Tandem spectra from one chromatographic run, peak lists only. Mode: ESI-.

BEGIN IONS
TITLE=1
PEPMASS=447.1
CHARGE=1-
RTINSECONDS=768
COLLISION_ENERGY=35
341.1 100
251.1 4
179.1 57
160.9 33
END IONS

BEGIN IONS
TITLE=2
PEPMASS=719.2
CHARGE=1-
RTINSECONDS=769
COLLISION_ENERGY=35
703.4 11
702.5 31
677.3 17
672.4 42
660.4 11
631.2 18
615.2 19
601.1 58
576.4 48
570.7 22
559.1 49
557.8 17
553.9 13
547.3 38
536.3 100
486.2 17
480.2 29
457.0 96
439.0 26
438.3 8
436.9 12
415.5 14
396.1 23
395.0 36
379.1 35
361.8 14
341.0 41
290.4 24
217.2 24
END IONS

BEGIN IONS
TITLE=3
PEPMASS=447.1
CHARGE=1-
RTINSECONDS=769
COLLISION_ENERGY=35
341.1 100
251.0 6
232.9 5
179.0 44
161.0 68
143.0 5
END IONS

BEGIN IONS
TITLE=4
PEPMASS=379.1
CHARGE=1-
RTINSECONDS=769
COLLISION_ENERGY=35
343.1 10
342.1 49
341.2 100
217.0 8
179.0 7
160.9 10
END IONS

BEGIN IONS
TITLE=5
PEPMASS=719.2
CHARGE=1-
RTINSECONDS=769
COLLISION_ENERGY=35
702.5 7
701.3 22
675.7 31
671.5 33
660.2 90
659.2 100
642.2 14
585.6 19
574.4 15
558.3 43
557.2 28
555.8 24
540.2 7
539.4 22
538.3 22
520.2 11
508.2 10
486.3 10
478.1 6
467.5 13
466.2 18
461.5 9
454.3 10
438.0 39
437.1 66
436.3 7
413.9 10
412.3 6
397.3 13
395.0 10
377.9 22
377.1 19
334.3 12
292.4 9
287.0 8
220.3 14
END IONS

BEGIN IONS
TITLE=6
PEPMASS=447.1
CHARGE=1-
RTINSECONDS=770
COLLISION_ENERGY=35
341.1 100
340.4 9
179.0 42
161.0 57
END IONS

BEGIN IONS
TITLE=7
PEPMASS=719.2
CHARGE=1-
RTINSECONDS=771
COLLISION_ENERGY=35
703.4 100
674.8 14
661.0 88
660.2 57
629.0 14
614.1 29
601.5 13
592.3 12
583.3 10
574.3 18
557.9 20
557.1 19
555.0 28
510.2 9
499.3 64
496.9 16
483.9 29
453.9 15
438.9 12
436.1 19
378.3 42
290.3 17
248.3 16
217.1 10
END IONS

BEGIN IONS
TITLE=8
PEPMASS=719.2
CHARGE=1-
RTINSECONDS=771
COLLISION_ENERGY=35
702.2 19
660.2 41
659.2 100
631.2 23
629.0 11
628.3 15
623.5 16
616.1 8
613.3 9
574.3 37
572.4 14
558.0 13
557.2 35
556.2 9
554.1 20
540.3 17
539.2 43
538.0 10
536.4 15
508.1 30
503.2 16
486.3 13
467.3 25
455.8 16
454.2 54
449.4 13
438.3 17
437.4 52
436.1 34
430.2 22
414.3 21
395.1 14
377.1 35
376.1 57
335.1 19
290.3 24
END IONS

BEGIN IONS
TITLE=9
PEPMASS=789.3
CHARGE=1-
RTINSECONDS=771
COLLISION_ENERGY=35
744.6 100
601.2 55
447.1 41
373.2 35
366.1 69
END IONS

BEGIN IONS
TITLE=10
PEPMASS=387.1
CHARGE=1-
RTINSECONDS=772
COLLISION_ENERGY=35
342.2 100
341.3 21
END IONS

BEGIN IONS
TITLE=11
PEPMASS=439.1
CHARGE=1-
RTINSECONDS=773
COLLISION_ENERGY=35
421.1 50
401.3 4
395.2 6
394.3 5
349.2 8
341.3 100
311.1 5
277.0 89
259.1 87
232.6 7
179.0 22
161.0 35
END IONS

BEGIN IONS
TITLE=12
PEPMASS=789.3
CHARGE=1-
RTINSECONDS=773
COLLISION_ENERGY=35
772.3 100
END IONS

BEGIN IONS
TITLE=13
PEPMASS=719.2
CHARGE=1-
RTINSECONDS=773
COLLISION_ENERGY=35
683.0 11
660.2 38
659.2 100
629.5 31
587.4 11
574.2 33
558.0 31
540.5 7
539.4 5
503.3 59
492.0 13
491.0 16
490.3 11
486.4 7
483.5 12
467.1 7
454.2 31
438.2 76
437.3 40
436.0 54
431.3 10
412.4 49
406.9 8
395.2 70
394.0 11
377.9 37
377.0 23
376.0 8
359.4 16
347.2 20
308.1 18
290.2 5
215.2 13
END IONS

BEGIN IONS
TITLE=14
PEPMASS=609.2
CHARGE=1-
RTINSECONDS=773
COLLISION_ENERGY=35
503.2 100
341.1 9
END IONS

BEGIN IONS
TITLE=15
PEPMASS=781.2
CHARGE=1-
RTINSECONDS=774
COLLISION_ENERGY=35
764.6 9
763.6 100
745.8 14
692.5 21
653.5 10
652.5 18
635.6 8
634.5 11
620.3 6
609.7 12
329.2 23
310.3 20
297.0 14
END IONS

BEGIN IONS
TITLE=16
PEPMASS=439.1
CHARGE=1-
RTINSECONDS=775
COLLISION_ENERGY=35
421.2 73
379.0 5
341.1 100
277.0 46
275.2 5
259.0 86
178.9 18
161.1 9
END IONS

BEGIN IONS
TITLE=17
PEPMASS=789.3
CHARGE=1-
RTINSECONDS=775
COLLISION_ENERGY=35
682.9 100
553.7 51
END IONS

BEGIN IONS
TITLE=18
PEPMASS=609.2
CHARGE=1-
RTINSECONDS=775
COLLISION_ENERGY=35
503.2 100
341.1 8
END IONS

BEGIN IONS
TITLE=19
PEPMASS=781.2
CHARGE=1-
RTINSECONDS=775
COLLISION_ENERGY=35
764.4 6
763.4 100
748.7 8
745.7 5
555.4 12
END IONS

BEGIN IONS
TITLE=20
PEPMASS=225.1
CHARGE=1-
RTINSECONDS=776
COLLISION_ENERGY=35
179.0 100
END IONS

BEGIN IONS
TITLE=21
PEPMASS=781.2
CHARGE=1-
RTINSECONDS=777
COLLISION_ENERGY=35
763.5 100
762.6 47
601.6 30
439.2 69
438.0 45
END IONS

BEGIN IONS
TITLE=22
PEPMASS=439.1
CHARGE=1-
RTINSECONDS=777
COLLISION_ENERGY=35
421.2 90
394.3 5
393.3 6
379.1 7
341.3 89
277.0 48
259.1 100
240.1 4
233.2 4
179.1 14
161.1 16
END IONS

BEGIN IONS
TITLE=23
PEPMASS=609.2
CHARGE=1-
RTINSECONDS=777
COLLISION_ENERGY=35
503.2 100
341.1 7
END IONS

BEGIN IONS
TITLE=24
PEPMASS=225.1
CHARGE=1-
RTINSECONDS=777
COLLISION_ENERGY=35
178.9 100
END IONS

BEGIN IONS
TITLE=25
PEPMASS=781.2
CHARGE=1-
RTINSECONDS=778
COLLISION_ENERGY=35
763.6 99
762.8 43
745.1 26
738.6 100
656.2 64
634.4 22
620.2 23
463.5 32
439.4 43
END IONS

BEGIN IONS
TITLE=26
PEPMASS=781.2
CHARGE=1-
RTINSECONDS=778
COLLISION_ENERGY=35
763.4 100
762.5 91
661.3 32
652.6 68
634.7 19
610.6 23
END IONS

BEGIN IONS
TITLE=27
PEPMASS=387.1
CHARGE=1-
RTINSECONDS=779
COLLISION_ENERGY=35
342.2 100
341.2 49
290.1 6
END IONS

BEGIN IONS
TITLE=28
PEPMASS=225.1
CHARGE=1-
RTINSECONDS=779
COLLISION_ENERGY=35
178.9 100
END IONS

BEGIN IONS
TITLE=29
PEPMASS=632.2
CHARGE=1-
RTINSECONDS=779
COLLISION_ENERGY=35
290.1 100
END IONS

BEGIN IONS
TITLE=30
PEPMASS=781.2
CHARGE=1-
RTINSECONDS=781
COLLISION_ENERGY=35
763.0 100
745.4 14
634.7 23
603.0 30
438.4 18
END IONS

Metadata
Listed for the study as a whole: food metagenome, blank sample
MS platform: LTQ-FT (Thermo Fisher Scientific)
Sample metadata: food: Lactic acid bacteria beverages; organism: food metagenome
Title: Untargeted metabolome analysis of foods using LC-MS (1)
